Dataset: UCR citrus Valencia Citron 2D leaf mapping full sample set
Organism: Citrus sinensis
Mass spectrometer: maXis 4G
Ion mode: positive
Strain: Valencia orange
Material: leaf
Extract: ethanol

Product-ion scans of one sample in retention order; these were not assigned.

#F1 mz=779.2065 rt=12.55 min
large [over 50%]: 779.2097
medium [15 to 50%]: 372.1035
small [up to 15%]: 87.0427, 91.0557, 125.0788, 161.1353, 239.0315, 270.9580, 285.0162, 285.9994, 287.0141, 298.0873, 299.0590, 300.0674, 301.0508, 359.0316, 371.0916, 373.1137, 375.0876, 377.8248, 403.1881, 431.0888, 445.1149, 446.1658, 448.1150, 465.6792, 503.0797, 518.7407, 523.1174, 526.8459, 632.4819, 653.4868, 739.5086, 775.2104, 775.2473, 777.4662

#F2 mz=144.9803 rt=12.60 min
large [over 50%]: 121.9643
medium [15 to 50%]: 131.9602, 144.9796
small [up to 15%]: 122.9728, 123.9626, 131.9812, 133.9647

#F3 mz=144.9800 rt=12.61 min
large [over 50%]: 121.9643
medium [15 to 50%]: 131.9597, 144.9803
small [up to 15%]: 123.9605, 133.9594

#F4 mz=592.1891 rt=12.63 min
large [over 50%]: 223.0632, 225.0386, 299.0651
medium [15 to 50%]: 147.0774, 148.0637, 207.0252, 208.0311, 224.0606, 228.0247, 230.0158, 235.8529, 261.0792, 263.0669, 265.0175, 266.9992, 278.8251, 281.0262, 285.0203, 286.0130, 337.0799, 344.9758, 355.0607, 359.0298, 418.9984, 497.2949, 503.0986, 504.0915, 559.1240, 575.1541, 576.1585, 577.1581, 578.1745
small [up to 15%]: 149.0500, 190.8986, 267.9918, 411.0677

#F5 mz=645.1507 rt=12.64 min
large [over 50%]: 645.1505
medium [15 to 50%]: 355.0643, 357.0652
small [up to 15%]: 147.0668, 149.0446, 165.0739, 167.0641, 168.0378, 239.0910, 241.0891, 285.0165, 287.0133, 289.0528, 299.0746, 300.0621, 301.0501, 313.2737, 356.0643, 358.0660, 360.0828, 374.0821, 402.9790, 403.9651, 407.3432, 417.0186, 419.9982, 496.1676, 578.1334, 579.1319, 581.1172, 617.0753, 617.1256, 619.1135, 620.0067, 635.5536, 643.1791

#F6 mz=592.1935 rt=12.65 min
large [over 50%]: 207.0291, 223.0643, 225.0447, 299.0504, 355.0742, 575.1631
medium [15 to 50%]: 80.9436, 147.0332, 152.9675, 167.0547, 224.0690, 226.0403, 227.0140, 268.9669, 281.0471, 283.0288, 284.0497, 285.0035, 303.0101, 326.9690, 335.1879, 341.0398, 344.9703, 384.9616, 402.9557, 504.1338, 559.1367, 576.7917, 577.1485, 589.3873
small [up to 15%]: 149.0419, 300.0752, 356.1035, 371.1002, 403.7463, 415.0435

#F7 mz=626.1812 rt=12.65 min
large [over 50%]: 626.1808
medium [15 to 50%]: 125.0317, 145.0434, 187.8933, 299.0620, 302.0563, 313.2748, 369.0872, 373.0767, 401.0012, 420.0017, 429.0839, 456.7557, 506.1112, 526.4484, 560.2318
small [up to 15%]: 176.0600, 190.9031, 211.1048, 225.0258, 284.8206, 301.0648, 356.0616, 369.8491, 455.8084, 463.4169, 595.1252, 595.1732, 596.1880, 623.2151, 624.1954

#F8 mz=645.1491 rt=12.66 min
large [over 50%]: 645.1509
medium [15 to 50%]: 355.0684, 356.0722, 357.0680
small [up to 15%]: 117.0890, 205.0726, 216.0045, 227.0445, 239.1014, 240.0954, 241.0903, 251.1257, 265.0188, 267.0008, 267.9961, 270.9700, 283.0498, 285.0100, 287.0176, 299.0613, 300.0563, 301.0597, 344.7787, 353.8658, 357.1272, 358.0735, 359.0548, 373.0823, 421.0027, 509.0675, 580.0837, 580.1269, 581.1116, 596.6837, 618.1155, 643.1414

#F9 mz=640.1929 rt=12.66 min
large [over 50%]: 355.0692
medium [15 to 50%]: 167.0527, 225.0399, 266.9986, 281.0499, 285.0087, 286.0109, 299.0635, 356.0695, 374.0805, 400.9846, 418.9917, 577.1457, 578.1331
small [up to 15%]: 80.9444, 87.9776, 126.0307, 149.0396, 191.0029, 222.0818, 223.0566, 239.0930, 248.9882, 252.9607, 269.9922, 284.8078, 297.0829, 301.0660, 314.9261, 326.9732, 357.0672, 360.0351, 416.0345, 429.2815, 546.9903, 617.1393

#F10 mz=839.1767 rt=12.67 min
large [over 50%]: 839.1812
medium [15 to 50%]: 268.9861, 299.0583, 356.0694, 357.0672, 371.0958
small [up to 15%]: 91.0565, 197.0800, 207.0312, 223.0558, 224.0658, 225.0374, 233.9953, 261.1848, 267.9965, 270.9742, 283.0309, 284.0334, 285.0077, 286.9928, 301.0692, 344.0032, 355.0782, 361.0333, 373.0892, 376.0773, 408.8226, 417.0417, 429.0888, 431.0637, 448.1141, 505.3306, 528.2691, 698.4763, 720.9330, 764.9484

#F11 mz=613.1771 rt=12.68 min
large [over 50%]: 613.1777
small [up to 15%]: 107.9646, 151.0099, 173.1543, 192.0451, 216.0013, 217.0064, 224.0645, 225.0334, 226.0460, 227.0410, 277.0885, 277.1114, 277.1414, 278.1124, 279.1090, 280.1175, 286.0478, 286.8154, 299.0706, 300.0767, 357.0651, 372.1185, 375.0951, 387.0671, 389.2291, 411.8314, 443.0235, 445.3228, 489.0441, 505.1154, 550.7473, 571.4879, 611.1262, 611.2178, 611.4161

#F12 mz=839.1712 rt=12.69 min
large [over 50%]: 839.1750
medium [15 to 50%]: 225.0438, 372.0938, 837.2252
small [up to 15%]: 153.0937, 168.0369, 223.0647, 226.0430, 227.0347, 239.0945, 266.9947, 283.0318, 287.0187, 292.0559, 299.0461, 300.0564, 340.9799, 356.0503, 357.0610, 359.0316, 360.0361, 361.0197, 361.2362, 366.1734, 371.0964, 375.0860, 400.9711, 430.0269, 430.0895, 431.0956, 448.1124, 547.6600, 633.9387, 835.5840, 836.6324, 837.5557

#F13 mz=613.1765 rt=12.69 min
large [over 50%]: 613.1766
medium [15 to 50%]: 226.0395, 355.0707, 611.4257
small [up to 15%]: 134.0864, 148.0668, 149.0458, 167.0776, 170.9711, 201.0452, 207.0200, 207.0310, 223.1023, 224.0853, 227.0336, 251.1594, 277.1089, 279.1115, 286.0517, 299.0652, 301.0618, 314.9626, 357.0688, 371.0954, 372.0970, 373.0737, 373.1108, 375.0901, 397.8643, 402.9360, 449.8893, 452.7160, 503.1074, 504.1056, 610.5349, 611.2025

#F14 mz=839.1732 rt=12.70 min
large [over 50%]: 839.1763
medium [15 to 50%]: 226.0462, 281.0539, 297.0813, 299.0590, 300.0639, 355.0727, 356.0691, 371.0970, 446.1270
small [up to 15%]: 137.0057, 159.1360, 225.0451, 267.0072, 270.0166, 273.9098, 278.0910, 287.0023, 288.0015, 301.0637, 324.8814, 341.0883, 357.0531, 359.0272, 372.0916, 373.0738, 375.0805, 471.1642, 536.9809, 543.3766, 581.1127, 620.8281, 636.7141, 698.4456, 836.5746, 837.0601

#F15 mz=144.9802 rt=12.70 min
large [over 50%]: 121.9642
medium [15 to 50%]: 131.9594, 144.9807
small [up to 15%]: 85.0362, 118.9386, 123.9624, 133.9576, 133.9736

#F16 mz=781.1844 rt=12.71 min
large [over 50%]: 781.1863
small [up to 15%]: 147.0656, 193.0517, 208.0432, 267.0004, 286.0011, 298.0737, 300.0499, 302.0217, 341.0042, 355.0411, 355.0719, 356.0651, 371.1010, 372.1110, 373.1009, 428.7992, 430.0917, 437.8264, 442.1095, 446.1169, 446.1494, 489.0593, 505.1053, 506.8155, 533.3286, 736.0475, 766.5220, 776.5577, 777.1982, 777.6307, 778.4434, 778.5109, 779.1998, 779.2678, 779.5000

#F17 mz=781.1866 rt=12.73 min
large [over 50%]: 781.1865
small [up to 15%]: 149.0425, 167.0524, 207.0334, 208.0310, 209.0109, 223.0611, 224.0596, 225.0397, 267.0033, 285.0073, 286.0067, 287.0068, 297.0797, 299.0622, 300.0633, 301.0462, 301.0705, 355.0694, 356.0746, 357.0672, 359.0246, 360.0194, 361.0220, 371.1010, 372.1022, 373.0982, 374.1031, 429.0864, 430.0887, 445.1175, 446.1210, 447.1167, 504.1011, 505.1011, 522.1295

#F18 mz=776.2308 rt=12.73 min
large [over 50%]: 225.0413, 285.0099, 299.0591, 355.0694, 371.1006
medium [15 to 50%]: 149.0429, 207.0368, 223.0593, 266.9993, 281.0499, 283.0316, 297.0847, 300.0592, 356.0678, 357.0585, 359.0281, 372.1006, 429.0857, 445.1186, 446.1251
small [up to 15%]: 167.0603, 169.0492, 208.0292, 209.0144, 224.0568, 226.0424, 227.0362, 267.9954, 268.9823, 286.0038, 301.0602, 341.0196, 360.0230, 373.0974, 447.1132, 773.5253

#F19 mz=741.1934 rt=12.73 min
large [over 50%]: 299.0588, 359.0278
medium [15 to 50%]: 149.0420, 167.0529, 225.0431, 239.0934, 281.0496, 285.0086, 301.0566, 344.9716, 355.0702, 415.0352, 429.0836, 503.1079, 504.1077
small [up to 15%]: 91.0561, 147.0629, 169.0508, 221.0813, 227.0314, 240.0974, 265.0186, 267.0101, 283.0310, 300.0590, 326.9662, 341.0123, 345.9795, 356.0698, 360.0301, 361.0248, 416.0382, 430.0858, 431.0795, 505.1103, 506.1099

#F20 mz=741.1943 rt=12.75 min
large [over 50%]: 299.0613
medium [15 to 50%]: 147.0637, 149.0432, 167.0531, 225.0401, 239.0937, 281.0474, 300.0607, 301.0607, 344.9761, 355.0712, 359.0271, 415.0355, 429.0882, 430.0872, 503.1058
small [up to 15%]: 150.0452, 207.0290, 227.0180, 240.0919, 266.9970, 282.0456, 283.0328, 285.0054, 287.0120, 326.9602, 341.0163, 356.0647, 360.0265, 361.0212, 416.0329, 418.9832, 431.0833, 504.0688, 504.1132, 505.1069

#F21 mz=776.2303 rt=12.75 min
large [over 50%]: 225.0411, 299.0587, 355.0686, 371.1011
medium [15 to 50%]: 223.0620, 226.0449, 266.9967, 281.0511, 285.0095, 297.0794, 300.0588, 301.0601, 341.0173, 356.0709, 357.0681, 359.0260, 360.0286, 372.1001, 373.0982, 429.0893, 445.1203
small [up to 15%]: 149.0443, 167.0574, 207.0321, 209.0076, 227.0385, 268.9915, 283.0264, 286.0090, 287.0056, 361.0262, 430.0927, 431.0866, 446.1216, 447.1220, 503.1176

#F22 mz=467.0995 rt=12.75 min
large [over 50%]: 467.1035
small [up to 15%]: 91.0557, 133.9651, 167.0476, 184.9713, 204.9169, 205.1210, 233.0234, 297.0849, 336.0034, 406.3429, 421.2154, 431.0616, 447.1159, 464.3019, 465.2154, 465.4323

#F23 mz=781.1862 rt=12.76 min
large [over 50%]: 781.1865
small [up to 15%]: 167.0541, 207.0285, 223.0623, 224.0608, 225.0402, 227.0352, 239.0925, 267.0019, 285.0052, 286.0161, 287.0050, 297.0758, 298.0807, 299.0616, 300.0627, 301.0637, 355.0653, 356.0670, 357.0652, 359.0191, 360.0272, 361.0219, 371.1037, 372.1015, 373.0988, 374.0974, 429.0896, 430.0840, 445.1200, 446.1195, 447.1154, 504.1043, 505.1001, 779.2000, 779.4758

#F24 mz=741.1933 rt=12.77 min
large [over 50%]: 299.0593, 503.1050
medium [15 to 50%]: 149.0426, 167.0528, 221.0863, 239.1026, 281.0543, 285.0084, 300.0611, 341.0211, 344.9850, 355.0700, 356.0774, 359.0274, 415.0302, 460.9455, 504.1123, 505.0953
small [up to 15%]: 148.0616, 198.0358, 223.0621, 267.0013, 267.9962, 282.0397, 301.0597, 345.2026, 357.0672, 362.0191, 416.0356, 429.0883, 447.0994, 519.1323, 574.0921, 577.3074, 737.9609, 739.5279

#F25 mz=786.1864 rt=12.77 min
large [over 50%]: 782.1842, 783.1871
medium [15 to 50%]: 784.1812
small [up to 15%]: 107.9609, 160.9918, 173.9861, 195.8820, 225.0435, 235.0347, 240.9686, 268.0009, 297.0825, 402.7326, 408.3514, 411.2621, 445.1194, 453.1773, 481.6801, 494.3195, 525.7746, 614.8860, 677.8230, 694.9775, 703.8062, 763.9833, 771.5111, 780.8107, 782.4378, 782.5313, 782.7088, 782.7548, 783.5251, 784.0217, 784.1038, 784.2812, 786.1912

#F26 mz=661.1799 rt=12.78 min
large [over 50%]: 661.1820
medium [15 to 50%]: 214.1560, 301.0609
small [up to 15%]: 81.0391, 115.1101, 169.0492, 173.1544, 212.0222, 221.1037, 224.0599, 225.0404, 226.0451, 227.0325, 228.0365, 237.9527, 251.0895, 268.9863, 283.0787, 285.0030, 286.0036, 287.0094, 294.0855, 299.0625, 300.0587, 355.0703, 356.0654, 357.0522, 371.1002, 372.1003, 373.1002, 374.1566, 383.1570, 428.2767, 448.1145, 579.1353, 646.6123

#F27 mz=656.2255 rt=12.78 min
large [over 50%]: 299.0648, 355.0667, 371.0969
medium [15 to 50%]: 207.0318, 209.0119, 223.0627, 225.0418, 226.0399, 228.0311, 250.9722, 281.0601, 283.0264, 285.0091, 343.0048, 355.0948, 356.0692, 358.0768, 359.0367, 445.1183
small [up to 15%]: 101.0956, 174.1533, 185.1332, 208.0264, 227.0177, 227.0337, 239.0972, 240.9430, 266.9927, 278.9733, 292.8654, 300.0634, 339.2202, 344.9883, 446.1029, 447.1370, 490.0605

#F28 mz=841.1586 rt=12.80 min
large [over 50%]: 841.1596
medium [15 to 50%]: 839.1770
small [up to 15%]: 122.0261, 147.0055, 167.0551, 224.0634, 225.0311, 226.0572, 239.0866, 269.0141, 285.0113, 285.9946, 289.9716, 295.9024, 299.0552, 340.9932, 355.0673, 356.0671, 358.0930, 371.0935, 373.1022, 374.1087, 374.1632, 400.9675, 416.0358, 419.9908, 447.1078, 475.2478, 564.0580, 575.0488, 580.1160, 581.0968, 611.6472, 706.5288, 785.9988, 788.1147

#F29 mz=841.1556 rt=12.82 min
large [over 50%]: 841.1586
medium [15 to 50%]: 839.1792
small [up to 15%]: 87.0547, 149.0204, 168.0539, 209.0132, 223.0589, 234.9653, 239.0922, 269.0113, 284.0248, 297.0794, 301.0500, 315.0641, 356.0681, 357.0871, 372.1020, 373.0980, 375.0973, 401.9905, 434.0726, 476.0017, 479.9557, 491.0588, 509.4341, 536.9630, 558.7705, 565.0674, 581.1099, 597.3170, 621.3776, 783.1922, 805.1550, 837.0478, 837.7338, 839.4760

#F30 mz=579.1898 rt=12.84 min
large [over 50%]: 579.1906
small [up to 15%]: 168.0356, 178.9627, 268.9688, 275.9167, 339.1401, 345.9850, 360.8015, 369.2312, 411.2163, 449.1464, 519.2520, 559.5101, 564.5979, 576.2348, 576.3330, 577.1183

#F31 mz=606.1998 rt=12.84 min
large [over 50%]: 225.0407
medium [15 to 50%]: 223.0625, 299.0652, 300.0596, 359.0242, 589.1705, 590.1789, 591.1808, 603.9211
small [up to 15%]: 109.0657, 134.0077, 147.0631, 168.0634, 207.0320, 209.0171, 212.0320, 237.9729, 267.0127, 283.0145, 284.0267, 285.0143, 287.0023, 326.9630, 355.0689, 356.0684, 357.1072, 415.0316, 419.9928, 420.0152, 422.4438, 489.0536, 503.0740, 574.1384, 590.2349, 603.4260, 604.4256

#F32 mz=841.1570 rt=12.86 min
large [over 50%]: 841.1547
medium [15 to 50%]: 839.1774
small [up to 15%]: 164.1515, 165.0135, 209.0333, 224.0694, 227.0201, 228.0502, 239.0930, 266.9981, 272.1844, 281.0536, 285.0366, 285.8128, 300.0613, 302.0642, 324.0225, 346.9728, 355.0610, 357.0674, 358.1522, 372.1085, 384.9413, 402.9832, 420.9762, 551.3641, 564.0814, 580.1021, 583.1047, 617.0082, 654.1145, 771.5155, 794.5811, 837.0695, 837.7104, 838.0367

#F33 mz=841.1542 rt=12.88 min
large [over 50%]: 841.1517
small [up to 15%]: 194.0146, 222.0919, 225.0441, 239.0943, 249.9852, 264.1313, 284.8001, 300.9375, 327.1594, 332.9707, 357.0670, 360.0207, 371.1110, 371.8413, 386.9617, 400.9892, 421.9891, 437.2135, 460.0938, 496.3785, 513.3281, 562.9891, 563.0750, 565.0521, 580.1142, 583.3955, 637.0812, 655.1315, 743.5361, 811.3141, 838.0464, 839.0865, 839.1829, 839.2467, 839.3942

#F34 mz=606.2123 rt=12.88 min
large [over 50%]: 225.0426
medium [15 to 50%]: 223.0605, 227.0381, 291.1252, 355.0656, 359.0247, 361.0226, 371.0979
small [up to 15%]: 151.0247, 198.9668, 207.0365, 208.0414, 209.0105, 209.0346, 218.1096, 226.0400, 228.0273, 268.9784, 283.0494, 285.0124, 288.0154, 292.1312, 297.0860, 299.0611, 300.0641, 301.0649, 303.0186, 342.9925, 356.0820, 357.0675, 372.1045, 429.0821, 430.0935, 431.0889, 492.0714, 589.1891

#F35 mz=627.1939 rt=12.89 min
large [over 50%]: 627.1934
small [up to 15%]: 180.9701, 185.8891, 190.8964, 207.0318, 208.0194, 209.0054, 211.0298, 225.0409, 226.0455, 227.0387, 227.9933, 269.9742, 281.0491, 285.0103, 291.1259, 292.1232, 293.1194, 299.0627, 300.0616, 302.0564, 356.0688, 357.0525, 358.0711, 359.0294, 371.0864, 371.1051, 372.0988, 373.0975, 374.1006, 448.1181, 602.4469, 624.0995, 624.1595, 624.2404, 625.2293

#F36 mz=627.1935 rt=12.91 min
large [over 50%]: 627.1941
small [up to 15%]: 167.0531, 182.0341, 190.9011, 195.0974, 209.0113, 219.1139, 223.0591, 225.0390, 226.0295, 226.0555, 269.0042, 284.8125, 291.1247, 292.1254, 293.1317, 294.1161, 299.0535, 301.0603, 309.0177, 356.0726, 372.0817, 372.1059, 373.1053, 376.9785, 449.1164, 455.8359, 483.3511, 505.1161, 507.0933, 555.1313, 582.0320, 623.2259, 625.1097, 625.1658, 625.2436

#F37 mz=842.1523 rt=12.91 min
large [over 50%]: 839.1691, 842.1532
medium [15 to 50%]: 147.0676, 177.0109, 209.0717, 217.0572, 225.0422, 225.0638, 227.0363, 252.8949, 276.0642, 299.0641, 329.2153, 336.0940, 337.0883, 362.0124, 504.3264, 547.6432, 567.3198, 706.3138, 747.4465, 817.2750, 826.8222, 831.0356, 839.5042, 840.1746, 840.5287
small [up to 15%]: 311.2602, 378.8196, 613.4823, 701.5281, 704.6273, 760.7299, 776.4479, 823.5720, 837.6867

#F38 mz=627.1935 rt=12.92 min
large [over 50%]: 627.1935
small [up to 15%]: 117.9578, 149.0460, 169.0510, 175.1327, 191.1667, 200.0351, 214.9847, 224.0779, 225.0460, 226.0417, 226.0751, 227.0233, 281.0500, 284.0314, 284.8158, 287.9976, 293.1208, 301.0560, 357.0593, 361.0164, 373.0992, 411.8470, 435.9545, 440.7181, 488.3293, 505.1270, 506.0468, 506.1026, 521.9801, 540.2159, 624.1601, 624.2353, 624.5361, 625.1634, 625.2435

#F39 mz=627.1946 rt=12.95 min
large [over 50%]: 627.1956
medium [15 to 50%]: 301.0652
small [up to 15%]: 94.0575, 121.0617, 134.0886, 154.0259, 178.1256, 190.9090, 193.1269, 207.0363, 226.8617, 227.0426, 233.1654, 273.9054, 281.0413, 282.8141, 284.8080, 285.9539, 292.0969, 292.1157, 299.0680, 309.1105, 316.0829, 316.9941, 373.0949, 401.7706, 432.0798, 453.7266, 462.1651, 477.8171, 505.1170, 589.8569, 624.0811, 624.3426, 625.1958, 625.2809

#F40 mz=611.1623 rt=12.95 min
large [over 50%]: 611.1678
small [up to 15%]: 137.0075, 168.0377, 225.0391, 320.1388, 324.0647, 331.0705, 355.0926, 357.8592, 359.8581, 371.0889, 373.8868, 374.8959, 397.8557, 402.7545, 440.7017, 461.9597, 482.1461, 548.9697, 597.3712, 609.1443, 609.1837, 609.3419
